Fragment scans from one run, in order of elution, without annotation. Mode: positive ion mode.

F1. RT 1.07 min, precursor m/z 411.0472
59.0613[28] 92.0209[13] 157.0845[3] 217.0182[100]

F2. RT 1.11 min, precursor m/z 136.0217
92.0206[2] 94.0656[5] 116.9684[1] 121.0885[1] 136.0216[100]

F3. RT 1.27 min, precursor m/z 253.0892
59.0612[100] 92.0200[3] 108.9270[24] 116.9682[44] 126.9374[5] 132.9627[8] 168.9840[16] 193.0025[3]
195.0363[53]

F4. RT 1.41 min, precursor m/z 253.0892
59.0612[100] 98.9848[2] 108.9268[26] 116.9683[43] 126.9373[5] 132.9630[9] 150.9557[2] 168.9840[18]
193.0033[4] 195.0361[44]

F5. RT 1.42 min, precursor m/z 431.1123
85.0654[5] 92.0209[18] 112.8586[3] 116.9683[100] 131.9190[3] 134.9791[7] 181.0910[3] 195.0360[96]
237.0831[62] 305.0369[4]

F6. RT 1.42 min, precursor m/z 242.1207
92.0200[2] 98.9760[21] 106.0656[31] 116.8957[2] 116.9859[11] 117.8583[2] 135.0336[2] 140.0013[2]
180.1370[2] 214.0889[3] 242.1204[100]

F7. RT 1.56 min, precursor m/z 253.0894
58.0659[3] 59.0612[100] 80.9483[2] 92.0187[3] 92.0245[3] 95.0859[2] 98.9848[3] 104.1074[10]
108.9271[26] 110.0718[2] 116.9683[45] 132.9631[11] 140.1438[2] 150.9558[3] 150.9733[2] 168.9839[13]
195.0361[39]

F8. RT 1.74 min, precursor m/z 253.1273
58.0660[9] 59.0499[2] 74.0973[7] 89.0603[7] 108.9270[4] 114.0555[4] 116.9684[4] 140.0683[100]
140.1433[10]

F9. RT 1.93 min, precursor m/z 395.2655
57.0707[9] 58.0659[5] 59.0613[6] 60.0816[3] 140.1434[3] 234.1241[4] 235.1075[3] 244.1075[3]
275.1752[3] 318.1814[55] 319.1836[3] 334.2122[3] 350.2074[100] 351.2100[7] 395.2646[13]

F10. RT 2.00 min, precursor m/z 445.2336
59.0613[100] 60.0817[14] 69.0454[2] 105.0704[11] 121.0652[3] 387.1797[3]

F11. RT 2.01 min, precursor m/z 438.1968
57.0707[6] 209.1286[3] 210.1314[3] 276.1783[2] 292.2016[2] 293.2098[4] 294.1873[4] 302.1860[4]
303.1893[9] 376.2594[15] 377.2623[100] 378.2650[25] 438.1964[11]

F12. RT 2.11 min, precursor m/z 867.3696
87.0444[3] 89.0602[14] 103.0758[3] 133.0863[5] 159.1381[2] 437.1929[11] 453.1672[100] 454.1716[8]

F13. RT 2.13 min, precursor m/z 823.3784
59.0500[5] 87.0446[2] 89.0603[11] 133.0860[4] 409.1741[4] 437.1935[100] 438.1970[11]

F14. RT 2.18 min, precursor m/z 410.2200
57.0708[18] 59.0500[3] 89.0602[1] 92.0216[2] 159.0324[1] 159.1382[1] 217.0180[39] 242.1056[3]
243.0892[5] 252.0900[2] 273.1603[1] 326.1624[10] 327.1447[3] 336.1471[9] 392.2104[1] 410.2209[100]

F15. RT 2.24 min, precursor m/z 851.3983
59.0500[14] 87.0446[2] 89.0603[14] 101.0966[3] 103.0758[5] 133.0860[5] 145.1224[2] 159.1378[4]
303.1199[2] 437.1933[100] 438.1970[9]

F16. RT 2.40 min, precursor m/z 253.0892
59.0612[100] 92.0191[4] 92.0250[2] 108.9269[27] 109.1015[2] 116.9683[51] 126.9373[2] 132.9632[10]
150.9559[2] 168.9839[15] 193.0033[2] 193.1584[2] 195.0360[43] 195.1021[2] 221.1537[4]

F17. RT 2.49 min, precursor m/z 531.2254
57.0708[3] 59.0500[24] 59.0612[6] 60.0533[2] 89.0603[2] 92.0177[2] 92.0231[8] 101.0968[2]
103.0756[2] 115.1124[2] 159.1380[3] 160.1418[3] 205.0237[7] 223.0342[3] 268.9956[7] 293.1271[8]
410.1804[2] 411.1900[38] 474.1477[14] 475.1617[100] 476.1641[7] 531.2256[3]

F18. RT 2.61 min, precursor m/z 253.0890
59.0612[100] 92.0228[6] 98.9846[3] 108.9269[19] 116.9682[40] 132.9628[7] 133.0647[4] 134.0680[2]
168.9838[15] 193.0023[3] 195.0363[39]

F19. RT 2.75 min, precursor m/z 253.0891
59.0612[100] 81.0704[2] 92.0234[7] 98.9846[4] 108.9268[25] 116.9682[45] 126.9370[4] 132.9632[6]
168.9839[14] 195.0361[57]

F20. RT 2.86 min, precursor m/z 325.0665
127.0124[6] 152.0261[6] 154.0231[35] 155.0260[10] 156.0398[2] 157.0227[33] 158.0262[5] 183.0207[4]
184.0524[13] 185.0176[30] 185.0548[4] 186.0212[5] 186.0493[93] 187.0528[16] 212.0471[14] 213.0508[5]
214.0441[100] 215.0475[21] 325.0662[24]

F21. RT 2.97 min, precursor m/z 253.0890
59.0612[100] 69.0706[3] 71.0861[2] 81.0704[3] 95.0860[6] 98.9847[5] 108.9269[29] 109.1015[3]
116.9683[44] 126.9369[3] 132.9630[10] 150.9556[6] 168.9841[22] 193.0028[2] 193.1225[2] 195.0361[45]
221.1166[3]

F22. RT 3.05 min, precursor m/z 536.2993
58.0659[3] 59.0500[13] 67.0548[2] 81.0705[3] 92.0243[3] 95.0861[3] 102.0554[100] 299.0618[5]
337.2735[12]

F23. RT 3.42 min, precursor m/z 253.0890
59.0612[100] 98.9845[2] 108.9268[25] 116.9682[46] 126.9370[5] 132.9629[7] 168.9840[18] 193.0027[2]
195.0360[45]

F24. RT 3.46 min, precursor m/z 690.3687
60.0816[2] 86.0971[12] 104.1072[2] 125.0000[6] 184.0734[100] 496.3403[24] 497.3432[2]

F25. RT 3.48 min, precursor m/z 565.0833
89.0602[15] 92.0226[4] 116.9682[56] 118.9840[4] 133.0858[8] 152.9894[3] 159.0153[3] 195.0361[100]
268.9495[6] 310.9965[6] 329.0080[10] 353.0434[3] 371.0541[69] 372.0580[4] 547.3333[5]

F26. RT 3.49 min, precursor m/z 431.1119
55.9345[3] 59.0610[5] 85.0657[4] 92.0207[16] 98.0969[7] 99.0813[4] 109.1023[4] 116.9682[95]
134.9786[7] 195.0361[97] 196.1722[4] 237.0829[100] 237.1035[4] 304.2255[4] 396.2583[3] 401.4559[4]

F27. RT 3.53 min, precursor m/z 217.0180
55.0337[3] 57.9852[2] 80.9486[3] 86.0971[11] 92.0233[5] 130.0322[5] 173.0811[3] 217.0181[100]

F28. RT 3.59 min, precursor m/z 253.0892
59.0612[100] 108.9269[30] 116.9683[48] 126.9376[6] 132.9631[9] 168.9844[17] 195.0363[41] 211.0309[2]

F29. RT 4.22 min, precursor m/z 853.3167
98.0967[3] 156.1384[5] 217.0179[100] 218.0213[2] 498.1504[3] 557.1652[4] 558.1654[4] 614.1572[3]
616.1761[11] 617.1791[7] 659.2878[32] 660.2873[5]

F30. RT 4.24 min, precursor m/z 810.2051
156.1382[5] 174.1486[3] 498.1503[11] 557.1639[40] 558.1679[5] 616.1765[100] 617.1792[15] 810.2090[5]

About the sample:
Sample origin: Homo sapiens
Mass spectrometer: Q-Exactive MS
Study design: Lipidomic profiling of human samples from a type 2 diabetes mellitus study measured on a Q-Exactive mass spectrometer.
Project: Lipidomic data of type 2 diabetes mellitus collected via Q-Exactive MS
